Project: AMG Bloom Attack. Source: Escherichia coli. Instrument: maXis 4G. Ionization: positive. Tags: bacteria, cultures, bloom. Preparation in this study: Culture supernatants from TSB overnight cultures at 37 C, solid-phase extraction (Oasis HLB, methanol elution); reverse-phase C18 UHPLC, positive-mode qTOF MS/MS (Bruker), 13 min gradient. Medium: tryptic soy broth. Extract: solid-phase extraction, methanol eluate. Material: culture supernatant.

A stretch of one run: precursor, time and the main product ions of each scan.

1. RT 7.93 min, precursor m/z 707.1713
- SMALL (≤ 10 %): 209.010, 223.060, 226.042, 285.011, 297.091, 299.064, 300.059, 301.061, 302.060, 355.074, 357.061, 372.103, 373.100, 430.097, 431.095, 447.118
- MEDIUM (10–50 %): 225.049
- LARGE (> 50 %): 707.172

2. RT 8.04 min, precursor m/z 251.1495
- MEDIUM (10–50 %): 167.116, 181.083, 195.114, 223.164, 234.128
- LARGE (> 50 %): 82.052, 110.067, 111.050, 121.032, 180.066, 209.119

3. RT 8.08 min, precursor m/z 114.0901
- SMALL (≤ 10 %): 99.004
- MEDIUM (10–50 %): 74.935, 95.998, 100.003, 110.957
- LARGE (> 50 %): 114.090

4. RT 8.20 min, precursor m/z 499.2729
- SMALL (≤ 10 %): 169.139, 209.111, 213.967, 221.098, 223.146, 251.135, 257.010, 265.146, 273.132, 284.805, 291.204, 352.212, 396.991, 402.686, 480.374
- MEDIUM (10–50 %): 457.739, 497.279
- LARGE (> 50 %): 499.272

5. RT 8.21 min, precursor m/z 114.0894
- SMALL (≤ 10 %): 92.943, 108.009
- MEDIUM (10–50 %): 85.025, 90.994, 99.005
- LARGE (> 50 %): 114.090

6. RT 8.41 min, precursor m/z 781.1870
- SMALL (≤ 10 %): 226.045, 227.040, 286.006, 300.061, 355.072, 356.074, 430.084, 431.098, 445.118, 446.119, 447.120
- MEDIUM (10–50 %): 223.062, 225.044, 299.060, 371.100, 372.102, 373.098
- LARGE (> 50 %): 781.187

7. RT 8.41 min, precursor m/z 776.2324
- MEDIUM (10–50 %): 167.058, 265.018, 266.999, 281.050, 285.012, 297.079, 300.058, 359.028, 360.025, 372.097, 373.098, 429.085, 445.118
- LARGE (> 50 %): 223.064, 225.041, 299.061, 355.072, 371.097

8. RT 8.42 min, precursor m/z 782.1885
- SMALL (≤ 10 %): 167.055, 225.042, 225.068, 227.018, 227.038, 268.006, 299.054, 299.081, 300.062, 361.027, 371.107, 372.093, 430.082, 431.090
- MEDIUM (10–50 %): 223.065, 301.064, 373.100
- LARGE (> 50 %): 782.193

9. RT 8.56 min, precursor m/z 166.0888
- SMALL (≤ 10 %): 103.043, 107.044, 108.047, 121.081, 122.081, 125.065, 131.048, 139.055, 139.086, 148.098
- MEDIUM (10–50 %): 124.085
- LARGE (> 50 %): 120.079

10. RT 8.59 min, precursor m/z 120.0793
- SMALL (≤ 10 %): 103.051
- MEDIUM (10–50 %): 97.008, 106.015, 109.018
- LARGE (> 50 %): 120.081

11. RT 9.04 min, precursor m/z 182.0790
- SMALL (≤ 10 %): 98.072, 107.082, 117.057, 135.061, 139.093, 146.062, 148.114, 152.062, 154.138, 156.060, 158.074, 162.088, 165.074, 166.048
- MEDIUM (10–50 %): 138.067, 153.139, 164.071
- LARGE (> 50 %): 182.080

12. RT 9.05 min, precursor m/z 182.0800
- SMALL (≤ 10 %): 118.067, 123.095, 128.120, 140.067, 145.074, 155.111
- MEDIUM (10–50 %): 138.066, 153.133, 164.075
- LARGE (> 50 %): 182.078

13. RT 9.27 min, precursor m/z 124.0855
- SMALL (≤ 10 %): 83.054, 84.047
- LARGE (> 50 %): 124.087

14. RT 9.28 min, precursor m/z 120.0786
- SMALL (≤ 10 %): 103.061, 105.068, 114.977
- MEDIUM (10–50 %): 98.006
- LARGE (> 50 %): 120.080

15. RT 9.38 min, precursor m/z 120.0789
- SMALL (≤ 10 %): 99.505
- MEDIUM (10–50 %): 105.069, 108.519
- LARGE (> 50 %): 120.079

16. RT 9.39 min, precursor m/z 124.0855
- SMALL (≤ 10 %): 105.069, 106.072
- LARGE (> 50 %): 124.086

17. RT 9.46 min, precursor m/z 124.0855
- SMALL (≤ 10 %): 83.057, 84.044
- LARGE (> 50 %): 124.085

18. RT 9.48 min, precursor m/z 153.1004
- SMALL (≤ 10 %): 95.053, 106.064, 112.051, 112.104, 136.113
- MEDIUM (10–50 %): 111.065, 123.091, 135.091, 136.097, 140.043
- LARGE (> 50 %): 153.099

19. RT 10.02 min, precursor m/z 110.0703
- SMALL (≤ 10 %): 88.000
- MEDIUM (10–50 %): 93.041, 96.008, 97.010, 106.014
- LARGE (> 50 %): 110.073

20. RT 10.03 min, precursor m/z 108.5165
- SMALL (≤ 10 %): 102.952, 106.032
- MEDIUM (10–50 %): 82.062, 87.001, 98.005, 101.013, 106.012
- LARGE (> 50 %): 97.008

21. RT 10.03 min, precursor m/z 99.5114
- SMALL (≤ 10 %): 76.931, 78.998, 94.096
- MEDIUM (10–50 %): 88.004, 98.006
- LARGE (> 50 %): 97.009

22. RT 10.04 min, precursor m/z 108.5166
- SMALL (≤ 10 %): 83.998, 86.939, 89.997, 91.938, 93.957, 95.031, 98.959, 99.012, 99.948, 105.014, 107.011
- MEDIUM (10–50 %): 77.998, 88.002, 98.012, 106.014
- LARGE (> 50 %): 87.002, 96.008, 97.009

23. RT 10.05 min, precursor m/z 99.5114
- SMALL (≤ 10 %): 78.997, 89.002
- MEDIUM (10–50 %): 88.003, 98.007
- LARGE (> 50 %): 97.008

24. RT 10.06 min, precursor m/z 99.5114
- SMALL (≤ 10 %): 78.997, 89.002
- MEDIUM (10–50 %): 87.002, 88.003, 96.008, 98.006
- LARGE (> 50 %): 97.009

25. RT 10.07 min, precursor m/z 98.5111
- SMALL (≤ 10 %): 77.998, 88.003, 88.021, 90.945
- MEDIUM (10–50 %): 97.008
- LARGE (> 50 %): 87.003, 96.008

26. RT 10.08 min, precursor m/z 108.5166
- SMALL (≤ 10 %): 77.998, 86.005, 95.010, 105.013
- LARGE (> 50 %): 87.003, 96.008

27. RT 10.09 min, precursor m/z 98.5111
- SMALL (≤ 10 %): 77.998, 86.004, 88.004, 90.947, 95.011
- MEDIUM (10–50 %): 97.009
- LARGE (> 50 %): 87.003, 96.008

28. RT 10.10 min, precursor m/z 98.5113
- SMALL (≤ 10 %): 77.998, 86.006, 90.947, 95.011, 97.009
- LARGE (> 50 %): 87.004, 96.008

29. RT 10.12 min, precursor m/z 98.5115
- SMALL (≤ 10 %): 77.998, 86.007, 90.946, 97.009
- LARGE (> 50 %): 87.003, 96.009

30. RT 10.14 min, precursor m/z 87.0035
- MEDIUM (10–50 %): 77.999, 78.417
- LARGE (> 50 %): 87.003

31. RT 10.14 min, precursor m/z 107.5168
- SMALL (≤ 10 %): 77.997, 85.006, 85.955, 96.062, 98.942, 104.008, 104.123
- MEDIUM (10–50 %): 85.981, 90.947, 93.018, 106.015
- LARGE (> 50 %): 86.006, 87.004, 95.011, 96.010

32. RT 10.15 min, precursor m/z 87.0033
- MEDIUM (10–50 %): 77.000, 84.015, 85.006
- LARGE (> 50 %): 87.004

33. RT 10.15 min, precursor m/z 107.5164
- SMALL (≤ 10 %): 74.936, 86.120, 90.946, 94.945, 95.092, 97.933, 99.006, 101.947, 105.990
- MEDIUM (10–50 %): 76.999, 81.997, 87.007, 93.021, 104.017
- LARGE (> 50 %): 86.006, 95.010, 96.009

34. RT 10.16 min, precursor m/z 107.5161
- SMALL (≤ 10 %): 89.940, 90.945
- MEDIUM (10–50 %): 77.997, 87.004, 88.930, 93.020, 97.947, 105.014, 106.013
- LARGE (> 50 %): 86.006, 95.010, 96.006

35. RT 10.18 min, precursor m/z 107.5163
- SMALL (≤ 10 %): 77.001, 84.015, 88.023, 90.901, 90.945, 94.010, 97.009, 97.953
- MEDIUM (10–50 %): 87.014, 88.930, 93.019, 104.014
- LARGE (> 50 %): 86.005, 95.013

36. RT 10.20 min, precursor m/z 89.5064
- SMALL (≤ 10 %): 77.999, 86.005
- LARGE (> 50 %): 87.003

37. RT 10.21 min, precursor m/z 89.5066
- LARGE (> 50 %): 87.004

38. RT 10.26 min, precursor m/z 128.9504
- SMALL (≤ 10 %): 90.945, 100.941, 119.011
- MEDIUM (10–50 %): 84.079, 88.952, 110.061, 120.023
- LARGE (> 50 %): 128.949

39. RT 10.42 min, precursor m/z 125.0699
- MEDIUM (10–50 %): 81.032, 102.968, 109.032, 114.020
- LARGE (> 50 %): 84.959, 125.071

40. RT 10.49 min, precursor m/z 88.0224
- MEDIUM (10–50 %): 88.075
- LARGE (> 50 %): 87.004

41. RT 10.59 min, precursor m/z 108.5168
- SMALL (≤ 10 %): 78.002, 88.953, 95.014, 106.940
- MEDIUM (10–50 %): 86.006, 105.014
- LARGE (> 50 %): 87.004, 96.009

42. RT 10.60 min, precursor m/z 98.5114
- SMALL (≤ 10 %): 78.000, 90.948
- MEDIUM (10–50 %): 88.027
- LARGE (> 50 %): 87.003, 96.008

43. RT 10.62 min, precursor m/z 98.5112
- SMALL (≤ 10 %): 74.999, 77.999, 86.005
- LARGE (> 50 %): 87.003, 96.008

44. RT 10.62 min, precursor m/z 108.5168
- SMALL (≤ 10 %): 88.017, 88.875, 90.947, 92.056, 98.011
- MEDIUM (10–50 %): 95.010, 105.014
- LARGE (> 50 %): 87.003, 96.009

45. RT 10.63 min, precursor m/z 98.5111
- SMALL (≤ 10 %): 86.008, 96.052, 96.083, 96.134, 97.008
- LARGE (> 50 %): 87.004, 96.008

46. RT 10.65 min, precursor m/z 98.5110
- SMALL (≤ 10 %): 86.004, 88.006, 88.022, 97.009
- MEDIUM (10–50 %): 90.948
- LARGE (> 50 %): 87.004, 96.009

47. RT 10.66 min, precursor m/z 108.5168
- SMALL (≤ 10 %): 81.033, 86.011
- MEDIUM (10–50 %): 77.999, 87.007
- LARGE (> 50 %): 96.009

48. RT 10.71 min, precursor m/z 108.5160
- SMALL (≤ 10 %): 77.998, 97.951, 99.107
- MEDIUM (10–50 %): 86.006, 98.017, 105.012
- LARGE (> 50 %): 87.003, 96.010

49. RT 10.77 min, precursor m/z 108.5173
- SMALL (≤ 10 %): 86.006, 87.111, 98.003, 98.121
- MEDIUM (10–50 %): 77.999, 96.009
- LARGE (> 50 %): 87.003

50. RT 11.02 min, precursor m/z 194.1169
- SMALL (≤ 10 %): 108.032, 141.139, 146.960, 149.101, 151.084, 153.072, 164.988, 169.972, 175.992, 177.141, 188.000
- MEDIUM (10–50 %): 131.976, 135.044, 140.986, 143.920, 146.936, 150.116
- LARGE (> 50 %): 194.119

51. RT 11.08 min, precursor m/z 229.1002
- SMALL (≤ 10 %): 123.941, 141.092, 153.953, 158.971, 164.981, 182.099
- MEDIUM (10–50 %): 85.080, 105.933, 114.088, 117.935, 128.950, 163.939, 186.957, 204.994, 229.102
- LARGE (> 50 %): 181.097, 181.954, 204.967

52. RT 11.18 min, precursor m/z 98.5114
- MEDIUM (10–50 %): 83.082, 97.010
- LARGE (> 50 %): 87.003, 96.008

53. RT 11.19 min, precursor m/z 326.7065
- MEDIUM (10–50 %): 86.098, 90.062, 147.077, 159.959, 169.132, 176.130, 190.139, 197.115, 213.164, 215.168, 227.108, 246.153, 301.097, 305.037, 310.215, 311.224
- LARGE (> 50 %): 185.166, 244.135

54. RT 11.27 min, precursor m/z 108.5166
- SMALL (≤ 10 %): 82.062, 82.995
- MEDIUM (10–50 %): 105.021
- LARGE (> 50 %): 87.003, 96.008

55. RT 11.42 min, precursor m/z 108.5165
- SMALL (≤ 10 %): 78.002, 80.048, 88.005, 95.973, 105.012
- MEDIUM (10–50 %): 86.008, 87.005
- LARGE (> 50 %): 96.008

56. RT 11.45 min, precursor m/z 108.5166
- SMALL (≤ 10 %): 95.010, 99.015
- MEDIUM (10–50 %): 77.998, 86.003, 96.007, 98.011, 105.003
- LARGE (> 50 %): 87.003

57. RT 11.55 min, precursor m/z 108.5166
- MEDIUM (10–50 %): 77.998, 86.005, 90.007, 105.012
- LARGE (> 50 %): 87.002, 96.008

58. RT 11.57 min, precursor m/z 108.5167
- MEDIUM (10–50 %): 89.872, 90.941, 95.009, 98.012, 99.936
- LARGE (> 50 %): 87.004, 96.009

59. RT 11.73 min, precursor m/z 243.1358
- SMALL (≤ 10 %): 86.093, 87.098, 98.055, 113.060, 135.083, 141.084, 152.057, 152.147, 155.119, 163.003, 214.118, 217.144, 225.117
- MEDIUM (10–50 %): 120.077, 197.162, 225.158
- LARGE (> 50 %): 243.135

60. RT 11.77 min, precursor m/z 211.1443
- SMALL (≤ 10 %): 85.051, 86.096, 99.090, 105.034, 110.061, 114.090, 115.964, 137.071, 138.065, 139.139, 149.025, 154.073, 168.127, 183.149, 184.152, 194.118
- MEDIUM (10–50 %): 155.152
- LARGE (> 50 %): 211.145

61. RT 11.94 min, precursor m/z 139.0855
- SMALL (≤ 10 %): 109.078, 116.969, 122.073
- MEDIUM (10–50 %): 121.077
- LARGE (> 50 %): 139.083

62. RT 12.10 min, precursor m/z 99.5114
- MEDIUM (10–50 %): 88.004, 89.002, 98.006
- LARGE (> 50 %): 97.008

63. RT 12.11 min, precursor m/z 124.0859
- SMALL (≤ 10 %): 79.017
- MEDIUM (10–50 %): 106.070, 116.971
- LARGE (> 50 %): 124.084

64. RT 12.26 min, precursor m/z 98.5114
- SMALL (≤ 10 %): 77.999, 81.958, 86.930, 90.947, 91.022, 95.009
- MEDIUM (10–50 %): 88.022, 97.010
- LARGE (> 50 %): 87.004, 96.008

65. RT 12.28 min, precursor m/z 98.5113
- SMALL (≤ 10 %): 86.005, 88.027, 97.009
- MEDIUM (10–50 %): 88.006
- LARGE (> 50 %): 87.004, 96.009

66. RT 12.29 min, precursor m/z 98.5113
- SMALL (≤ 10 %): 77.994, 97.010
- MEDIUM (10–50 %): 95.011
- LARGE (> 50 %): 87.004, 96.008

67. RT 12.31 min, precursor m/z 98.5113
- SMALL (≤ 10 %): 79.007, 79.045, 90.946, 95.030
- MEDIUM (10–50 %): 97.008
- LARGE (> 50 %): 87.003, 96.008

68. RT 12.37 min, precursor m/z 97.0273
- SMALL (≤ 10 %): 88.730
- MEDIUM (10–50 %): 86.505, 93.013
- LARGE (> 50 %): 87.004

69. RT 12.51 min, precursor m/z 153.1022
- SMALL (≤ 10 %): 81.034, 109.959, 122.086, 131.976
- MEDIUM (10–50 %): 74.932, 102.968, 111.090, 123.067
- LARGE (> 50 %): 123.092, 135.091, 153.103

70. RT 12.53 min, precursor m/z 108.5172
- SMALL (≤ 10 %): 86.003, 88.005, 106.035
- MEDIUM (10–50 %): 95.011, 96.009, 105.011
- LARGE (> 50 %): 87.004

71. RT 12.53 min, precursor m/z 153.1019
- SMALL (≤ 10 %): 107.048, 111.971, 120.031, 125.095, 126.076, 130.008, 131.949, 132.004, 133.926, 134.939, 135.087, 137.071, 140.074
- MEDIUM (10–50 %): 123.092
- LARGE (> 50 %): 153.103

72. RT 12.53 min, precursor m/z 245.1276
- SMALL (≤ 10 %): 98.975, 134.008, 197.130, 211.149, 217.137, 220.983, 227.916, 230.110
- MEDIUM (10–50 %): 98.062, 120.067, 120.081, 148.085, 167.988, 218.039, 238.918, 239.043
- LARGE (> 50 %): 245.131

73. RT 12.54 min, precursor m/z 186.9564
- MEDIUM (10–50 %): 84.958, 102.968, 120.055, 123.950, 124.027, 128.949, 134.954, 134.982, 135.943, 146.962, 163.821, 163.940, 173.081, 176.075, 182.082, 184.083
- LARGE (> 50 %): 161.071, 181.952

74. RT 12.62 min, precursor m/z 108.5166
- SMALL (≤ 10 %): 92.915, 97.013
- MEDIUM (10–50 %): 95.011
- LARGE (> 50 %): 87.003, 96.009
